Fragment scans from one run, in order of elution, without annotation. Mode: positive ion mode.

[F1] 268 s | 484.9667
dominant (>50%): 137.060 161.061 307.067. major (20-50%): 105.034 167.067 218.044 224.107 300.907 330.245 332.855.

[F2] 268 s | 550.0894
dominant (>50%): 133.981 161.063 189.010 204.103 215.273 240.130 241.112 301.090 411.933 419.709.

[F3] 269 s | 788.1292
dominant (>50%): 550.279. major (20-50%): 261.108 551.284. minor (5-20%): 187.113 262.109 434.989 458.183 514.737 552.287 691.792.

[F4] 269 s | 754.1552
dominant (>50%): 550.277 551.279. major (20-50%): 227.120 228.127. minor (5-20%): 183.143 338.982 377.161 392.994 547.478 584.803.

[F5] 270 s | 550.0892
dominant (>50%): 113.914 131.038 205.094 239.083 287.344 300.928 303.059 362.131 364.434 491.812.

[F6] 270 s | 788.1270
dominant (>50%): 550.278. major (20-50%): 551.279. minor (5-20%): 135.004 195.857 261.107 262.111 280.873 400.350 552.288 567.117.

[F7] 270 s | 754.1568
dominant (>50%): 227.128 550.279 551.286. major (20-50%): 258.886 280.879 400.183 441.514 529.307 550.472 551.269.

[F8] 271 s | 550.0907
dominant (>50%): 97.958 193.010 212.084 260.882 261.110 330.962 331.853 411.385 445.122 536.267.

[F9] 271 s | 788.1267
dominant (>50%): 550.276. major (20-50%): 261.114 551.280. minor (5-20%): 137.061 198.153 280.733 280.956 476.738 495.097 506.745.

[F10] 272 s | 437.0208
dominant (>50%): 130.067 131.072 191.071. major (20-50%): 118.941 121.065 149.075 204.926 217.090 245.080 245.129.

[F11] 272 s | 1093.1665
dominant (>50%): 566.249 567.250. major (20-50%): 129.983 332.212 362.200 459.147 528.287 549.250 569.714 599.776.

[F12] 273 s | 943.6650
dominant (>50%): 551.278. major (20-50%): 176.988 227.109 383.020 474.207 550.288 631.921 664.598 725.877 875.040.

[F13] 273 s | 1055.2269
dominant (>50%): 528.294 528.305 791.520. major (20-50%): 156.953 389.219 510.259 550.832 680.915 690.897 846.708.

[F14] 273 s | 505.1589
dominant (>50%): 98.095 147.005 181.974 323.885 347.147 364.856 410.815 413.094 421.902 462.299.

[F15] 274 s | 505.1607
dominant (>50%): 121.065 307.196 311.101 372.256 382.047 393.119 397.964 407.136 444.845 483.090.

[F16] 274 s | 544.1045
dominant (>50%): 234.131 322.157 326.153 372.213 400.197. major (20-50%): 121.102 312.950 337.163 436.244 450.293.

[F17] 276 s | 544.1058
dominant (>50%): 144.090 163.045 326.149 400.203. major (20-50%): 143.070 150.967 161.061 257.109 262.185 272.090.

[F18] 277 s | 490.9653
dominant (>50%): 171.047 211.084 420.191 435.829. major (20-50%): 212.087 254.105 301.160 357.104 373.964 431.940.

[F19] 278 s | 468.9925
dominant (>50%): 189.103. major (20-50%): 146.061. minor (5-20%): 134.060 147.067 148.075 160.077 173.083 190.106 191.117 232.121.

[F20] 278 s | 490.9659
dominant (>50%): 211.085. major (20-50%): 168.043 189.103 210.906 213.099 335.095 358.090 359.108 368.113 445.139.

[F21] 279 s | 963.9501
dominant (>50%): 491.135 492.139 493.133. major (20-50%): 494.135. minor (5-20%): 495.137. trace (<5%): 211.083 306.994 312.057 493.940 496.146.

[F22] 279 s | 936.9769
dominant (>50%): 469.152. major (20-50%): 470.158 471.151. minor (5-20%): 146.057 191.120 351.724 491.132 492.144 493.129. trace (<5%): 472.142.

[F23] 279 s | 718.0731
dominant (>50%): 491.133. major (20-50%): 492.142 493.134. minor (5-20%): 186.102 254.094 281.965 321.850 482.456 489.145 493.018.

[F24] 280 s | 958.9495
dominant (>50%): 491.133. major (20-50%): 492.138 493.132. minor (5-20%): 494.135. trace (<5%): 495.143.

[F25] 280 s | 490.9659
dominant (>50%): 211.082. major (20-50%): 191.137 213.101 358.109 488.129 489.117. minor (5-20%): 177.897 212.080 230.094 255.055.

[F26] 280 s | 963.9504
dominant (>50%): 491.134 492.138 493.131. major (20-50%): 494.133. minor (5-20%): 495.136. trace (<5%): 211.082 213.097 254.110 494.054 496.141.

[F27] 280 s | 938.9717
dominant (>50%): 469.149. major (20-50%): 470.154 471.153. minor (5-20%): 189.100 191.123 472.150 491.126 492.126 493.115 735.674.

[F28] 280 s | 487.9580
dominant (>50%): 211.085 254.105 349.112 357.110. major (20-50%): 169.110 211.056 242.052 250.996 253.049 348.090.

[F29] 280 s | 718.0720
dominant (>50%): 491.136 493.130. major (20-50%): 488.123 492.133 494.141. minor (5-20%): 211.077 213.091 214.097 246.179 480.137.

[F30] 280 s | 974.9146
dominant (>50%): 507.103 508.114 509.109. major (20-50%): 491.132 492.134. minor (5-20%): 320.940 389.902 493.122 768.414 893.100.

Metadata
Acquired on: maXis
Run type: standard
Material: natural product library compound MLS001049018
Method: Bruker maXis qTOF, positive ESI, C18 reversed phase LC-MS/MS
Title: NIH Natural Products Library
Accession: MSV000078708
